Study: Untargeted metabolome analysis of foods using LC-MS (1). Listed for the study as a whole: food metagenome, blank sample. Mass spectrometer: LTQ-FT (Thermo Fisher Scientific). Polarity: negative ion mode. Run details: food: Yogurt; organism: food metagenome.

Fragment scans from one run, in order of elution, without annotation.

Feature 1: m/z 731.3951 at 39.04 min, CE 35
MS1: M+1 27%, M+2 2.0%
# Peak m/z;INTENSITY
495.4265;38
525.3914;31
555.4828;47
653.4661;82
671.5035;80
683.4467;158
701.4375;1000
713.4673;231

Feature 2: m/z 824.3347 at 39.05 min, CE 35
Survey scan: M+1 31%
# Peak m/z;INTENSITY
573.3671;35
726.4085;1000

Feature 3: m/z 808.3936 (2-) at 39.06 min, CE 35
# Peak m/z;INTENSITY
475.3008;379
634.7156;149
671.7297;350
791.1937;515
792.1626;239
799.7864;1000
800.6055;394
898.6414;192
1123.5645;294
1124.6028;213

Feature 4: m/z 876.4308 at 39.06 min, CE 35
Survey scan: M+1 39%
# Peak m/z;INTENSITY
646.5180;130
770.5155;126
784.4365;271
796.5375;199
802.5927;127
814.4485;1000
828.5386;301
832.4431;686
846.5671;643
858.4487;759

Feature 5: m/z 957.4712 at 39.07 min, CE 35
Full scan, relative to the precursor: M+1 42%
# Peak m/z;INTENSITY
490.3484;62
713.3875;52
716.4130;121
852.4984;105
870.6053;159
895.4930;129
909.5427;179
921.4398;158
927.5453;276
939.5019;1000

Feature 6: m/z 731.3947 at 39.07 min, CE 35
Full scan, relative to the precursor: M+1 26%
# Peak m/z;INTENSITY
525.3730;31
555.4725;43
653.4930;55
671.5606;80
683.4614;162
701.4499;1000
713.4677;221

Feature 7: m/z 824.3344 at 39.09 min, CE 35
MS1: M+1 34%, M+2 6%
# Peak m/z;INTENSITY
573.4574;34
726.4191;1000

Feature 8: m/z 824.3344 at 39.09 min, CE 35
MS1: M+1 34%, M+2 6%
# Peak m/z;INTENSITY
573.3867;35
726.4370;1000
727.4024;400

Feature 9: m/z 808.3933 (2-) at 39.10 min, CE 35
# Peak m/z;INTENSITY
475.3057;308
671.6878;328
791.2622;473
792.0128;161
799.7712;1000
800.6016;300
898.5477;148
995.4864;139
1123.5830;310
1124.5730;182

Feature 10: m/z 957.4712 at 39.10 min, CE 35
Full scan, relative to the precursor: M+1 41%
# Peak m/z;INTENSITY
490.3073;44
713.5135;57
716.3864;142
852.5610;115
870.5502;145
895.5653;128
909.4976;193
921.4656;152
927.5828;268
939.4854;1000

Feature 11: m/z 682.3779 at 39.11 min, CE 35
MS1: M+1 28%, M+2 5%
# Peak m/z;INTENSITY
323.1980;150
436.3715;103
440.4176;32
531.4407;44
549.4195;263
567.4273;767
628.4560;37
646.3887;129
664.4166;1000
665.4544;98

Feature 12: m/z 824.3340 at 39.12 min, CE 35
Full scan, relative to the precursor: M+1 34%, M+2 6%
# Peak m/z;INTENSITY
573.3348;37
726.4232;1000

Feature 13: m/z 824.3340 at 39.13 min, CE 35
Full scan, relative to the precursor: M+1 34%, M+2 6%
# Peak m/z;INTENSITY
573.3878;35
726.4327;1000
727.3901;375

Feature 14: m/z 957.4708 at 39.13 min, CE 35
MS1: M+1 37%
# Peak m/z;INTENSITY
490.2932;50
713.4589;67
716.3978;120
852.4954;129
870.5187;149
895.5089;120
909.4922;209
921.4609;181
927.5696;303
939.5056;1000

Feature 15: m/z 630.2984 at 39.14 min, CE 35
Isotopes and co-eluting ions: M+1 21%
# Peak m/z;INTENSITY
370.3137;52
612.3813;1000

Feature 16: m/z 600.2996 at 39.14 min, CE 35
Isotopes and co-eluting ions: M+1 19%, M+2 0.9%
# Peak m/z;INTENSITY
323.3064;58
340.3075;114
468.3239;1000
469.3900;37
486.3083;48
566.3631;32
582.3370;303
583.3907;202

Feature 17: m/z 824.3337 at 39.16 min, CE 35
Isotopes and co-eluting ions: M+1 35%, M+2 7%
# Peak m/z;INTENSITY
573.3591;35
726.4532;1000
727.3889;371

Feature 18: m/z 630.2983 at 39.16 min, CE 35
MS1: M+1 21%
# Peak m/z;INTENSITY
370.1891;48
612.3899;1000

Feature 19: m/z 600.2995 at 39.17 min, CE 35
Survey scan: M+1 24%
# Peak m/z;INTENSITY
323.2083;42
340.3341;105
468.2996;1000
469.4168;31
486.4467;40
565.3069;32
582.3669;318
583.4009;207

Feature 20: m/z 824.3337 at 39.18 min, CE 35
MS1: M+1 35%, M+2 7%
# Peak m/z;INTENSITY
727.4182;1000
728.4944;268

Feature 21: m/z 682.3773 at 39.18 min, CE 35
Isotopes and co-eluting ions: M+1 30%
# Peak m/z;INTENSITY
323.2323;156
436.4227;98
549.3693;235
567.4396;629
646.4032;126
660.3113;69
664.4016;1000
665.4117;110

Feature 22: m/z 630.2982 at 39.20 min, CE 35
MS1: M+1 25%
# Peak m/z;INTENSITY
370.2272;50
612.3926;1000

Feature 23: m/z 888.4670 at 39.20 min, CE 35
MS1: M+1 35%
# Peak m/z;INTENSITY
656.4669;122
700.4136;126
796.5247;51
800.5685;78
814.4985;74
826.4603;228
840.4656;70
844.4909;1000
858.5192;123
870.4498;364

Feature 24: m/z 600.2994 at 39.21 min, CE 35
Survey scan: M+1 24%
# Peak m/z;INTENSITY
323.1985;63
337.2638;36
340.2450;80
468.2937;1000
469.3167;33
486.4576;43
548.1940;32
566.3998;35
582.3645;314
583.3546;197

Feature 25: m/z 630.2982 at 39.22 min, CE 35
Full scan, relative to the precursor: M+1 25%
# Peak m/z;INTENSITY
370.2772;59
595.3983;35
612.4074;1000
613.4319;928

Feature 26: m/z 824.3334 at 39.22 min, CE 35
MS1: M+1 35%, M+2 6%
# Peak m/z;INTENSITY
727.3902;1000
728.4143;440

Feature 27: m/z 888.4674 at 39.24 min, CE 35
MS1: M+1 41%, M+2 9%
# Peak m/z;INTENSITY
656.4661;132
700.4776;153
796.4803;46
800.5621;98
814.5992;73
826.4763;252
840.4052;71
844.4682;1000
858.4688;154
870.4382;388

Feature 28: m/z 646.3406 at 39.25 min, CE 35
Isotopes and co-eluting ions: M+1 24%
# Peak m/z;INTENSITY
471.3690;31
572.4518;199
584.3997;90
602.4078;1000
616.3695;407
628.3411;142
631.4081;35

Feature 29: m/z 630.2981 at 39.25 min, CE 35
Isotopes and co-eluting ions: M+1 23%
# Peak m/z;INTENSITY
370.2433;40
612.4307;1000
613.3728;446

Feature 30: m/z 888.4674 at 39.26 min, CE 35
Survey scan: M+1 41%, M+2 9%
# Peak m/z;INTENSITY
656.3693;126
700.3824;212
826.4645;255
827.5095;202
844.5143;1000
845.5040;920
858.4890;131
859.4853;132
870.4874;417
871.4039;395

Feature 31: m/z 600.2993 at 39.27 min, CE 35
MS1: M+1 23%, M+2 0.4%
# Peak m/z;INTENSITY
323.2794;45
340.2782;64
468.3355;1000
469.3276;246
486.3994;36
566.2557;54
582.3665;272
583.3753;292
584.4501;62

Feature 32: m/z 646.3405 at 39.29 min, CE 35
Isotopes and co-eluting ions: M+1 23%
# Peak m/z;INTENSITY
387.3765;33
572.5035;214
584.4243;87
602.4069;1000
616.3895;417
628.4241;139

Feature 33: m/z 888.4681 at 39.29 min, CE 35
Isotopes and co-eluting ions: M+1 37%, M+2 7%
# Peak m/z;INTENSITY
656.3522;101
700.4869;84
796.4531;62
800.5040;80
814.4391;47
826.5097;193
840.5208;58
844.5408;1000
858.5831;121
870.4393;327

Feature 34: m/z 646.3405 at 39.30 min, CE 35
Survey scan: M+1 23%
# Peak m/z;INTENSITY
572.4351;178
573.4993;119
584.4363;88
585.5222;49
602.4067;1000
603.4647;509
616.3946;400
617.3950;184
628.3947;150
629.3829;70

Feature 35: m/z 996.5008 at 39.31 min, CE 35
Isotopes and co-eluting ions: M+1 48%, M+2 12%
# Peak m/z;INTENSITY
339.2478;152
436.2721;60
454.2798;88
583.4270;187
752.5137;127
849.4690;657
850.4521;70
867.6157;1000
978.6541;192
979.4789;649

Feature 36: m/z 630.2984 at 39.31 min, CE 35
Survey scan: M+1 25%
# Peak m/z;INTENSITY
322.3305;48
370.3003;41
371.2890;35
455.3602;48
485.3781;62
582.4196;70
600.4147;88
601.5716;44
612.3705;746
613.3683;1000

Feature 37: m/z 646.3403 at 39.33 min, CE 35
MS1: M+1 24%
# Peak m/z;INTENSITY
471.3793;33
572.4190;217
584.4741;89
602.4202;1000
616.3808;408
628.3979;126

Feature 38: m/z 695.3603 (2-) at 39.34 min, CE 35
# Peak m/z;INTENSITY
637.5717;258
646.5285;868
647.1473;131
677.9022;434
678.5735;63
1275.6908;439
1276.7999;131
1293.7456;1000
1294.8555;263
1311.7142;350

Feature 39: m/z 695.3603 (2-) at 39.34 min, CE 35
# Peak m/z;INTENSITY
637.4483;195
638.1436;209
646.6891;1000
678.1198;443
1275.6367;313
1276.6801;330
1293.7118;765
1294.7385;577
1311.6949;278
1312.7399;151

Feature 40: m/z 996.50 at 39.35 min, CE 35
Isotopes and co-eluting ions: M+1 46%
# Peak m/z;INTENSITY
339.3449;116
436.2057;57
454.2328;68
583.5088;138
752.4717;135
849.5039;627
850.4528;39
867.4727;1000
978.7440;250
979.6013;509

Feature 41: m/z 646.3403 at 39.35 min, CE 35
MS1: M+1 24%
# Peak m/z;INTENSITY
572.4333;161
573.4448;82
584.4375;72
585.4113;46
602.4417;1000
603.5272;378
616.3730;349
617.4590;177
628.3981;133
629.3422;71

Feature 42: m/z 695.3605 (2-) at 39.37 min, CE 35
# Peak m/z;INTENSITY
637.4907;187
638.1265;78
646.4465;780
647.1425;103
678.0472;395
1275.6921;379
1276.7034;147
1293.7164;1000
1294.8423;210
1311.7284;365

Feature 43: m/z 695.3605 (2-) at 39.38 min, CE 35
# Peak m/z;INTENSITY
637.7492;277
646.6440;1000
677.9434;412
678.5850;168
1275.7354;368
1276.7285;260
1293.7308;871
1294.6727;495
1311.6715;233
1312.8015;220

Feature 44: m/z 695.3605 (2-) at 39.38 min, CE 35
# Peak m/z;INTENSITY
637.7486;230
646.7227;1000
678.1430;459
686.5417;174
1275.6968;279
1276.7626;221
1293.7596;617
1294.7189;492
1295.7450;162
1311.7397;217

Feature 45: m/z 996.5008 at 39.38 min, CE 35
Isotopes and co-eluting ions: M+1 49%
# Peak m/z;INTENSITY
339.3509;106
436.2336;56
454.4183;64
583.3251;153
752.5059;133
849.4813;657
867.4949;1000
977.9584;71
978.7312;140
979.5398;617

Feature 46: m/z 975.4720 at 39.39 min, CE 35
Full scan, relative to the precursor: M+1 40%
# Peak m/z;INTENSITY
573.4265;57
704.4172;172
784.4700;500
802.3681;72
915.4202;36
933.4506;46
940.3967;65
957.4797;1000
958.5093;70

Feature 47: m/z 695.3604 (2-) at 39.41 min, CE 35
# Peak m/z;INTENSITY
637.6054;252
646.6224;955
677.9911;412
1258.8715;60
1275.6976;431
1276.7970;138
1293.7037;1000
1294.8599;176
1311.7538;299
1312.6852;87

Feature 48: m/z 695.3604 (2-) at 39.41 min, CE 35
# Peak m/z;INTENSITY
637.7151;367
646.6736;1000
678.0910;595
935.6038;58
1275.7286;334
1276.6945;275
1293.7308;811
1294.7352;566
1311.7666;290
1312.7340;178

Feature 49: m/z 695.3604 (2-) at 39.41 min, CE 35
# Peak m/z;INTENSITY
638.1382;281
646.4777;849
647.1122;850
678.1295;682
1275.7238;434
1276.7643;323
1293.7268;1000
1294.7504;801
1295.7672;249
1311.7311;272

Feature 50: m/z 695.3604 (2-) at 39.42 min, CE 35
# Peak m/z;INTENSITY
637.9504;203
638.6068;143
647.1078;999
678.5901;450
687.0688;130
1276.6549;373
1277.7421;180
1294.7438;1000
1295.7284;356
1312.6703;289

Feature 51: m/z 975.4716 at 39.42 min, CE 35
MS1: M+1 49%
# Peak m/z;INTENSITY
573.5106;60
704.5499;175
784.4454;505
802.3978;78
915.5505;34
933.6323;45
940.5754;53
957.4929;1000
958.4659;97

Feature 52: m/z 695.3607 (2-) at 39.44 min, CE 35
# Peak m/z;INTENSITY
637.8111;253
646.7324;1000
678.1977;461
686.5156;163
1275.7058;355
1276.6898;239
1293.7369;663
1294.7294;471
1295.7023;174
1311.7910;235

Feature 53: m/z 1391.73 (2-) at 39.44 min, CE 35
# Peak m/z;INTENSITY
935.6559;180
1233.6790;43
1235.7178;65
1258.6956;109
1275.6570;678
1276.8164;134
1293.7538;1000
1356.6295;125
1373.6272;641
1374.7117;71

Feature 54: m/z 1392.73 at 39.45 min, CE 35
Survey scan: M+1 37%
# Peak m/z;INTENSITY
935.6152;175
1233.6682;52
1235.6477;99
1258.7458;113
1275.6936;777
1276.7201;155
1293.7339;1000
1356.6829;108
1373.6521;533
1374.7000;79

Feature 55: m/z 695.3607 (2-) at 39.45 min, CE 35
# Peak m/z;INTENSITY
637.9415;191
638.6290;181
646.9922;883
647.6952;285
678.4316;353
1276.6639;400
1277.7527;219
1294.7446;1000
1295.7205;350
1312.7216;282

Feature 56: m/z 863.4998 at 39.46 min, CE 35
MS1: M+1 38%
# Peak m/z;INTENSITY
283.3493;85
509.5211;894
522.3813;247
523.4486;47
580.4905;45
606.5226;120
624.5252;526
748.5225;1000
845.4910;653

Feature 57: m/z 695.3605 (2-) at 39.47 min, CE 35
# Peak m/z;INTENSITY
638.1618;247
647.1447;1000
678.4208;341
679.0922;163
1276.6559;374
1277.7610;143
1294.7487;809
1295.7820;357
1312.6852;263
1313.7539;126

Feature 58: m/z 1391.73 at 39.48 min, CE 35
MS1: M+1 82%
# Peak m/z;INTENSITY
935.5653;191
1233.7272;51
1235.5679;74
1258.7598;117
1275.7046;727
1276.7861;143
1293.6908;1000
1356.6718;134
1373.6610;638
1374.6431;80

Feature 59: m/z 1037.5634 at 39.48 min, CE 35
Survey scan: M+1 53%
# Peak m/z;INTENSITY
931.5029;101
949.5765;62
975.5328;54
993.5417;1000

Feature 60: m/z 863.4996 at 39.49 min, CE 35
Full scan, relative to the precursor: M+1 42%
# Peak m/z;INTENSITY
283.3268;76
509.4449;849
522.4128;207
523.4485;41
606.4839;116
624.5117;471
730.5172;35
748.5141;1000
845.5007;634

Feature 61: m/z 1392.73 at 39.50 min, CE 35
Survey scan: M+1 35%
# Peak m/z;INTENSITY
935.6875;212
1233.7043;61
1235.8311;84
1258.7518;129
1275.7156;837
1276.7573;146
1293.7190;1000
1356.6611;118
1373.6847;551
1374.6758;74

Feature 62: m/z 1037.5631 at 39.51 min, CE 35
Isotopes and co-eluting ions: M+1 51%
# Peak m/z;INTENSITY
931.5615;113
949.6344;69
975.4761;51
993.5657;1000

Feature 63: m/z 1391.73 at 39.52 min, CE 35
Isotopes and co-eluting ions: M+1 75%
# Peak m/z;INTENSITY
935.6604;203
1233.7417;46
1235.7009;93
1258.6942;97
1275.6866;785
1276.7894;164
1293.7024;1000
1356.7363;124
1373.6339;640
1374.6765;79

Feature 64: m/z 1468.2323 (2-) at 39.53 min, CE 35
# Peak m/z;INTENSITY
1253.2939;998
1262.3054;689
1289.6174;163
1369.6287;170
1437.4857;1000
1444.1984;380
1446.3716;537
1450.3582;589
1548.7574;178
1646.7740;158

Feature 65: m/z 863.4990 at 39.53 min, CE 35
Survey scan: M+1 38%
# Peak m/z;INTENSITY
283.2808;79
509.4470;889
522.3868;197
523.4546;44
606.4493;117
624.4416;530
730.5776;32
748.4944;1000
845.4766;685

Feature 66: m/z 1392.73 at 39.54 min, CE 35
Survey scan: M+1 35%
# Peak m/z;INTENSITY
935.6807;207
1233.6460;43
1235.6227;98
1258.7418;100
1275.7390;756
1276.7212;141
1293.7017;1000
1356.6377;117
1373.6857;593
1374.7876;85

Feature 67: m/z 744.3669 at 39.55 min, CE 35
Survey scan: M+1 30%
# Peak m/z;INTENSITY
330.2951;74
429.3660;70
581.4054;39
582.4591;38
599.4117;1000
611.4141;74
629.4023;414
696.3931;175
714.4329;595
726.3639;419

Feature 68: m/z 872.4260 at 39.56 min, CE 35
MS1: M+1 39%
# Peak m/z;INTENSITY
330.2840;60
557.4614;69
599.4777;60
710.4865;60
727.4270;1000
739.4246;99
757.5301;321
824.4717;231
842.4529;514
854.3893;667

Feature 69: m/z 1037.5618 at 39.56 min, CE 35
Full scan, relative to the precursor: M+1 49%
# Peak m/z;INTENSITY
931.5291;105
949.5807;68
975.4666;67
993.5558;1000

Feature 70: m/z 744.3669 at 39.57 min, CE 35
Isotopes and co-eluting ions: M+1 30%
# Peak m/z;INTENSITY
599.4425;751
600.3984;1000
629.3865;380
630.4614;388
696.3279;150
697.4565;207
714.4681;412
715.4269;657
726.5466;419
727.4010;456

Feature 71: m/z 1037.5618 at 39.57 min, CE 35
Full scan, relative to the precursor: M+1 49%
# Peak m/z;INTENSITY
931.5079;79
932.5435;104
949.5400;43
950.6704;61
975.5128;41
976.5215;67
993.5310;639
994.5535;1000

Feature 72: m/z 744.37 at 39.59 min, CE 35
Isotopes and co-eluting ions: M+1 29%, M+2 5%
# Peak m/z;INTENSITY
330.2027;77
429.4241;53
543.3969;30
581.3884;31
599.4409;1000
611.4226;56
629.4016;399
696.5128;171
714.4412;612
726.3737;435

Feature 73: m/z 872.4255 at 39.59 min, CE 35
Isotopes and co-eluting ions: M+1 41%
# Peak m/z;INTENSITY
458.3527;64
557.3889;65
599.5602;70
710.4702;82
727.4584;1000
739.4839;68
757.5118;345
824.4251;218
842.4739;572
854.4210;602

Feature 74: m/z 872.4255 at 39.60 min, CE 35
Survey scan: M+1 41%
# Peak m/z;INTENSITY
710.5069;102
727.4525;1000
728.5008;431
757.4443;444
758.4418;170
824.4261;260
842.4750;560
843.5538;273
854.4270;721
855.4422;318

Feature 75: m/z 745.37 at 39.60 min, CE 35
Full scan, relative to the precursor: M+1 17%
# Peak m/z;INTENSITY
599.4819;1000
600.4305;537
629.4103;450
630.5087;223
696.3828;168
697.4073;106
714.4587;578
715.4746;371
726.3995;491
727.3674;278

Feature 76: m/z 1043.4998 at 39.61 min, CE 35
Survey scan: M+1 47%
# Peak m/z;INTENSITY
668.4461;65
814.5591;159
894.3945;53
895.4429;48
912.4283;821
995.4802;36
1007.4447;66
1008.4619;99
1025.5104;1000
1026.5273;132

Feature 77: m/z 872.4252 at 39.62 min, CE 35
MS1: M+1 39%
# Peak m/z;INTENSITY
458.3231;71
557.3578;86
599.4286;74
710.4955;65
727.4664;1000
739.4643;74
757.4503;366
824.4968;209
842.4750;556
854.4268;602

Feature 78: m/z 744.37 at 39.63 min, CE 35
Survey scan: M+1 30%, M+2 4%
# Peak m/z;INTENSITY
330.2714;94
429.2832;51
581.4600;32
593.4667;41
599.5139;1000
611.4456;71
629.3648;408
696.4911;159
714.4283;589
726.3840;452

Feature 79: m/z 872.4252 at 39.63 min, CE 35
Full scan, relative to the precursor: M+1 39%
# Peak m/z;INTENSITY
710.4786;113
727.4880;1000
728.4605;477
757.4343;463
758.5305;184
824.4540;243
842.4776;606
843.5535;248
854.4170;777
855.4430;341

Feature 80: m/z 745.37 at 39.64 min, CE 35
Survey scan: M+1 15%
# Peak m/z;INTENSITY
330.2977;91
599.4500;1000
600.4280;439
629.3909;484
630.4213;162
696.4238;205
714.4462;590
715.5638;260
726.4034;537
727.3820;217

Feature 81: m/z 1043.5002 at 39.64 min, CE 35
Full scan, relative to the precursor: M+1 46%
# Peak m/z;INTENSITY
668.3828;94
814.6376;148
894.4246;43
895.3972;42
912.4453;812
1007.5880;90
1008.5437;72
1025.4656;1000
1026.5240;140

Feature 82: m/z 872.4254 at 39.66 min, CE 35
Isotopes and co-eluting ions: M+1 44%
# Peak m/z;INTENSITY
710.5279;92
727.4922;1000
728.5518;424
757.4985;409
758.4658;141
824.3923;214
842.5171;558
843.5894;229
854.4362;695
855.4297;313

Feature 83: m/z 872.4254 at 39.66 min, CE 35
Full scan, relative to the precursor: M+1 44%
# Peak m/z;INTENSITY
727.5179;175
728.5125;1000
729.6103;260
757.7772;106
758.5115;330
825.4576;262
843.4894;588
844.5405;213
855.4279;772
856.4881;247

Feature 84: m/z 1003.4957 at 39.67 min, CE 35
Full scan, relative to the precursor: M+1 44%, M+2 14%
# Peak m/z;INTENSITY
856.5056;67
874.5518;49
941.4492;169
942.5131;104
956.5330;42
959.4636;196
967.5725;68
968.4845;84
985.6157;638
986.5891;1000

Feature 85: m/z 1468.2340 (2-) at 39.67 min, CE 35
# Peak m/z;INTENSITY
1253.2825;761
1262.1423;521
1369.5654;153
1428.2682;185
1437.3969;1000
1444.1522;182
1444.8031;140
1446.3199;386
1450.3528;665
1548.7668;170

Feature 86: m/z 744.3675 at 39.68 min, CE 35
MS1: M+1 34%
# Peak m/z;INTENSITY
599.5359;281
600.4747;1000
601.5118;244
630.4528;537
631.5053;122
697.4545;224
715.4233;721
716.4193;218
727.3778;611
728.3983;154

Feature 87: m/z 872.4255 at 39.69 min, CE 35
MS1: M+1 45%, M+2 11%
# Peak m/z;INTENSITY
727.4922;206
728.5068;1000
729.5639;244
758.4649;364
759.5129;103
825.5078;283
843.4771;599
844.5323;166
855.4155;855
856.4521;218

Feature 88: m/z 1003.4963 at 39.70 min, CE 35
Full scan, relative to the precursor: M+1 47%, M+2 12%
# Peak m/z;INTENSITY
856.4714;70
941.5425;149
942.5405;137
956.5298;43
959.5256;175
967.6909;52
968.5757;97
973.4900;39
985.4792;532
986.5288;1000

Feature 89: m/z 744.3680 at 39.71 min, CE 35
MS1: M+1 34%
# Peak m/z;INTENSITY
599.4221;215
600.4395;1000
601.5425;394
630.3931;444
631.4891;164
697.3414;225
715.3911;698
716.5046;349
727.3618;586
728.3505;225

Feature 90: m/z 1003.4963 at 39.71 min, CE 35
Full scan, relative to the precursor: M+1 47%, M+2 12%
# Peak m/z;INTENSITY
857.5533;57
941.5391;83
942.4901;170
943.4518;101
959.5112;136
960.6433;95
968.4379;61
985.4944;368
986.4982;1000
987.5336;645

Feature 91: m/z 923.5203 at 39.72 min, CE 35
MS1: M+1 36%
# Peak m/z;INTENSITY
817.4567;60
835.5983;51
861.5095;45
879.5978;1000

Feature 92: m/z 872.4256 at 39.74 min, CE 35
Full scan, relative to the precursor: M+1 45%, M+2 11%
# Peak m/z;INTENSITY
727.5158;151
728.4805;1000
729.5158;263
740.3208;97
758.4755;379
825.3672;241
843.4556;632
844.4453;193
855.4232;841
856.4557;226

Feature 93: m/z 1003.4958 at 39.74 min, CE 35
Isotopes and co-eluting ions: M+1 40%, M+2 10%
# Peak m/z;INTENSITY
856.4183;46
874.4449;40
941.4714;112
942.4635;132
959.5220;159
967.4917;61
968.5232;64
973.5605;38
985.5050;494
986.5342;1000

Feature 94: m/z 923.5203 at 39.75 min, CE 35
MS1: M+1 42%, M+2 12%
# Peak m/z;INTENSITY
817.5062;56
835.6591;49
861.4384;32
879.5972;1000

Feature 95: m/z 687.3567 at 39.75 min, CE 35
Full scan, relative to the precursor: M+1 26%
# Peak m/z;INTENSITY
669.3896;1000

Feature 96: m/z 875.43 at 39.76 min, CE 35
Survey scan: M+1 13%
# Peak m/z;INTENSITY
728.6476;384
729.5344;904
730.5363;238
758.5478;122
759.4766;486
826.4465;292
844.4045;780
845.4608;200
856.4334;1000
857.4639;228

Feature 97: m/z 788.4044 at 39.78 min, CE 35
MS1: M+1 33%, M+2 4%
# Peak m/z;INTENSITY
356.4255;48
597.4371;66
615.4750;58
641.4096;124
659.3884;120
700.4384;83
726.4561;253
744.4167;1000
752.4438;38
770.4393;737

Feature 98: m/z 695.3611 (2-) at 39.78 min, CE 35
# Peak m/z;INTENSITY
637.6307;350
646.5497;981
677.5505;123
678.1558;261
935.5998;59
1275.6890;414
1276.8140;142
1293.6923;1000
1294.7803;286
1311.7021;317

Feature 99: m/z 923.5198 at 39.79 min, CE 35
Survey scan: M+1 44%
# Peak m/z;INTENSITY
817.4272;55
835.5702;39
861.4076;32
879.5053;1000

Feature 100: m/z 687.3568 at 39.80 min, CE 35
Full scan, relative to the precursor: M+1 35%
# Peak m/z;INTENSITY
328.1397;34
639.3519;35
669.3745;1000
